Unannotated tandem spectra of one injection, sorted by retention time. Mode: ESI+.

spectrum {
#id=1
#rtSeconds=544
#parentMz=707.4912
idx|M/Z|Intensity
1|707.4911|100.0
2|707.4005|0.7
}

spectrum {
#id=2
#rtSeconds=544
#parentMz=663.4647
idx|M/Z|Intensity
1|663.4653|100.0
2|177.1106|1.4
}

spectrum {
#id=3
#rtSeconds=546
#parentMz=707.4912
idx|M/Z|Intensity
1|707.4901|100.0
}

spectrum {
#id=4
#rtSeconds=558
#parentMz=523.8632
idx|M/Z|Intensity
1|507.2718|45.5
2|377.2151|51.4
3|333.1893|66.7
4|289.1592|45.5
5|221.1405|34.9
6|177.1119|100.0
7|166.0905|36.6
8|144.0778|81.0
9|133.0858|83.8
}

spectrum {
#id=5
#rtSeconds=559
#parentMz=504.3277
idx|M/Z|Intensity
1|504.3278|100.0
2|481.2618|6.1
3|443.2905|3.3
4|377.2166|9.3
5|333.1942|9.0
6|290.1718|3.1
7|177.1129|9.0
8|166.0893|5.0
9|144.0781|5.3
10|133.0872|4.5
}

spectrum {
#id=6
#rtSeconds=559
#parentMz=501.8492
idx|M/Z|Intensity
1|463.2478|27.9
2|421.2276|33.8
3|377.2144|29.0
4|333.1891|52.7
5|289.1644|38.4
6|287.1475|24.4
7|221.1384|33.1
8|199.0971|34.0
9|188.1031|35.5
10|177.1121|85.4
11|144.0762|84.3
12|133.0865|100.0
13|115.9625|23.5
}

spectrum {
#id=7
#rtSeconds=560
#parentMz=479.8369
idx|M/Z|Intensity
1|463.2480|22.5
2|437.2324|18.6
3|421.2404|20.8
4|419.2313|18.1
5|377.2109|55.9
6|333.1925|62.4
7|289.1633|34.8
8|221.1398|43.3
9|177.1117|81.4
10|166.0908|26.0
11|144.0777|22.4
12|134.0883|26.2
13|133.0857|100.0
14|131.0701|17.3
}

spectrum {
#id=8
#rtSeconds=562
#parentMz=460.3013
idx|M/Z|Intensity
1|460.2997|100.0
2|457.7921|3.6
3|457.3006|3.6
4|437.2353|4.5
5|413.2849|6.1
6|333.1851|4.7
7|265.1686|4.4
8|177.1117|10.6
9|133.0838|3.4
}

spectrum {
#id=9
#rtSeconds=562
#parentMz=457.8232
idx|M/Z|Intensity
1|437.2366|45.0
2|421.2397|24.8
3|419.2255|26.9
4|393.2088|30.9
5|333.1880|44.6
6|221.1410|29.7
7|177.1106|100.0
8|166.0872|36.1
9|144.0789|82.8
10|133.0841|88.7
}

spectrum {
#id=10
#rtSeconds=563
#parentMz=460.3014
idx|M/Z|Intensity
1|460.3022|100.0
2|333.1843|6.2
3|144.0716|7.2
}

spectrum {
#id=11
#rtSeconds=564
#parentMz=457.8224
idx|M/Z|Intensity
1|221.1357|42.9
2|177.1128|100.0
3|144.0786|77.4
4|133.0856|81.8
}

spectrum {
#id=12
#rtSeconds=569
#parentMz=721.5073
idx|M/Z|Intensity
1|721.5064|100.0
2|283.2639|2.8
}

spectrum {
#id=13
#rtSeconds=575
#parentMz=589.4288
idx|M/Z|Intensity
1|589.4297|100.0
2|411.3620|1.9
}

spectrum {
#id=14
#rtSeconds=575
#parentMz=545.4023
idx|M/Z|Intensity
1|545.4028|100.0
2|133.0833|1.3
}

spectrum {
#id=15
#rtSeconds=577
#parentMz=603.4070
idx|M/Z|Intensity
1|603.4083|100.0
2|600.3912|12.9
3|545.4033|10.6
4|283.2627|10.6
}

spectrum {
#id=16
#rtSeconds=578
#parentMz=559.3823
idx|M/Z|Intensity
1|559.3820|100.0
2|501.3769|12.1
}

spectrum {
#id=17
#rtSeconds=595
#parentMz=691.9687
idx|M/Z|Intensity
1|690.0805|41.0
2|377.2162|87.7
3|333.1895|75.7
4|312.2971|37.5
5|311.2937|61.8
6|289.1600|37.2
7|188.1030|42.0
8|177.1121|84.2
9|166.0883|35.6
10|144.0761|65.3
11|133.0860|100.0
12|102.0684|43.9
}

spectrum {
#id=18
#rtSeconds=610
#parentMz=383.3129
idx|M/Z|Intensity
1|383.3134|100.0
2|368.3878|10.2
3|338.3744|3.6
}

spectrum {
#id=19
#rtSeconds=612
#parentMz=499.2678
idx|M/Z|Intensity
1|499.2679|100.0
2|497.3293|4.2
3|419.3105|5.1
4|142.9375|21.5
}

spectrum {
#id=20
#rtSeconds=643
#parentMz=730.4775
idx|M/Z|Intensity
1|730.4752|100.0
2|728.4774|5.4
3|377.2130|5.1
4|289.1541|5.2
5|188.1001|9.9
6|177.1135|8.1
7|166.0905|10.5
8|133.0842|5.6
}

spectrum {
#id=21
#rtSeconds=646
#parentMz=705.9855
idx|M/Z|Intensity
1|499.3708|27.4
2|421.2416|32.2
3|377.2113|49.9
4|289.1622|27.9
5|232.1308|32.2
6|221.1392|46.6
7|210.1195|70.1
8|178.1162|27.2
9|177.1128|88.0
10|166.0883|66.6
11|144.0745|84.5
12|133.0849|100.0
13|131.0684|50.6
}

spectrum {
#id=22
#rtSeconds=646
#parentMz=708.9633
idx|M/Z|Intensity
1|708.9634|100.0
2|377.2130|5.5
3|177.1083|9.5
4|166.0892|4.4
5|144.0739|5.5
}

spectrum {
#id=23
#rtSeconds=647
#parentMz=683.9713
idx|M/Z|Intensity
1|513.3825|24.3
2|421.2404|28.3
3|377.2139|39.0
4|221.1372|34.2
5|188.1012|55.3
6|178.1182|35.1
7|177.1099|100.0
8|166.0872|48.7
9|144.0765|53.5
10|133.0849|96.9
}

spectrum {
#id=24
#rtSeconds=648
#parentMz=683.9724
idx|M/Z|Intensity
1|567.2993|27.6
2|421.2404|54.3
3|377.2128|32.0
4|232.1321|38.5
5|221.1391|29.8
6|210.1153|23.7
7|188.1045|28.5
8|177.1123|98.7
9|166.0887|27.4
10|144.0764|90.2
11|134.0886|26.5
12|133.0864|100.0
}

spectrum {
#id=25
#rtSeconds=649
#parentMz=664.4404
idx|M/Z|Intensity
1|664.4356|100.0
2|657.3602|3.3
3|421.2396|3.0
4|377.2178|2.4
5|333.1939|3.5
6|265.1673|2.1
7|210.1210|3.3
8|188.1044|2.5
9|177.1127|3.7
10|166.0912|4.7
11|144.0758|6.8
12|133.0841|3.5
}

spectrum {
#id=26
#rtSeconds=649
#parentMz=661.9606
idx|M/Z|Intensity
1|659.4664|28.1
2|457.3171|14.8
3|421.2403|18.7
4|377.2146|20.9
5|333.1915|21.1
6|331.1767|11.7
7|289.1674|12.7
8|221.1447|13.0
9|177.1126|100.0
10|166.0898|49.6
11|144.0733|23.8
12|134.0889|14.6
13|133.0846|56.1
14|117.0929|12.7
}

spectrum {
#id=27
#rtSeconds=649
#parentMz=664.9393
idx|M/Z|Intensity
1|664.9400|100.0
2|377.2123|4.8
3|375.1938|2.6
4|221.1403|2.5
5|210.1192|3.8
6|188.1030|2.5
7|177.1139|4.3
8|166.0892|5.6
9|144.0776|5.3
10|133.0852|4.2
}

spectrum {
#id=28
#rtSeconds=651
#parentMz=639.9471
idx|M/Z|Intensity
1|419.2170|32.6
2|378.2240|25.6
3|377.2146|32.9
4|333.1892|26.9
5|289.1580|31.8
6|232.1317|25.8
7|221.1423|31.0
8|210.1142|37.0
9|188.1028|25.0
10|177.1126|100.0
11|166.0908|62.0
12|146.0895|29.1
13|144.0745|57.9
14|133.0847|38.4
}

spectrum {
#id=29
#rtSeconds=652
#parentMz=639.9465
idx|M/Z|Intensity
1|499.3629|24.5
2|485.3517|42.5
3|443.2995|24.7
4|421.2383|38.4
5|377.2152|40.4
6|331.1695|25.3
7|289.1636|23.7
8|232.1266|27.1
9|221.1404|26.5
10|210.1173|35.7
11|188.1028|51.2
12|178.1124|21.4
13|177.1105|77.5
14|166.0912|41.4
15|144.0764|50.0
16|133.0868|100.0
17|122.0677|29.6
18|111.1179|30.4
}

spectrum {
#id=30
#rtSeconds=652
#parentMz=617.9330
idx|M/Z|Intensity
1|615.4407|100.0
2|613.3491|39.6
3|485.3263|19.4
4|471.3351|21.4
5|377.2137|32.6
6|333.1895|37.0
7|210.1160|32.6
8|188.1017|24.1
9|177.1119|64.4
10|166.0894|32.1
11|153.0799|20.1
12|144.0743|56.9
13|133.0870|45.8
}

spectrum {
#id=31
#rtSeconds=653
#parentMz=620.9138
idx|M/Z|Intensity
1|620.9114|100.0
2|421.2433|3.4
3|377.2163|3.2
4|333.1879|2.9
5|265.1623|2.4
6|210.1132|4.0
7|177.1113|4.0
8|166.0914|5.3
9|144.0746|2.9
10|133.0863|6.0
}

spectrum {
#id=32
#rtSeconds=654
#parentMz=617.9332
idx|M/Z|Intensity
1|615.4412|37.3
2|421.2409|43.7
3|377.2104|38.2
4|333.1816|42.7
5|289.1635|40.0
6|188.1021|40.7
7|177.1121|62.5
8|166.0886|69.7
9|144.0757|97.8
10|133.0872|100.0
}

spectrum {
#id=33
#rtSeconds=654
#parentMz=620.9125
idx|M/Z|Intensity
1|620.9105|100.0
2|463.2560|3.9
3|421.2393|4.7
4|377.2107|7.2
5|188.1025|4.9
6|177.1146|4.5
7|166.0922|4.5
8|144.0759|6.9
9|133.0851|11.7
}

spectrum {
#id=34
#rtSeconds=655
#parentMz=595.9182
idx|M/Z|Intensity
1|485.3362|29.6
2|421.2366|31.8
3|377.2163|35.2
4|376.2094|30.6
5|221.1371|25.5
6|177.1114|65.3
7|166.0892|88.7
8|144.0780|87.9
9|133.0851|100.0
}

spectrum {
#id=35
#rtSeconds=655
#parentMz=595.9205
idx|M/Z|Intensity
1|569.3153|18.4
2|557.4115|26.3
3|463.2553|19.6
4|421.2416|28.2
5|377.2113|24.9
6|334.1956|31.4
7|333.1910|18.6
8|221.1385|35.4
9|210.1142|18.4
10|188.1005|58.6
11|177.1128|82.1
12|166.0898|45.0
13|144.0766|50.7
14|133.0852|100.0
15|102.0678|32.0
}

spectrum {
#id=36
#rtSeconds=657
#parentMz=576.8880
idx|M/Z|Intensity
1|576.8874|100.0
2|377.2069|8.7
3|333.1902|8.4
4|166.0871|13.1
5|144.0747|19.4
}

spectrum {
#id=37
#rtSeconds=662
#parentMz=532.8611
idx|M/Z|Intensity
1|532.8577|100.0
2|177.1096|11.6
3|144.0774|13.7
4|133.0846|22.8
}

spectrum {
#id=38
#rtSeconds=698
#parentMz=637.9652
idx|M/Z|Intensity
1|231.1957|73.7
2|173.1531|100.0
}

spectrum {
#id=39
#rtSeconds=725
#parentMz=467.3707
idx|M/Z|Intensity
1|467.3714|100.0
2|394.3330|4.3
3|393.3344|10.1
}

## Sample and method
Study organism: Homo sapiens
Mass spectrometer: maXis
Material: child mattress dust
Health: no asthma
Title: Mattress Dust
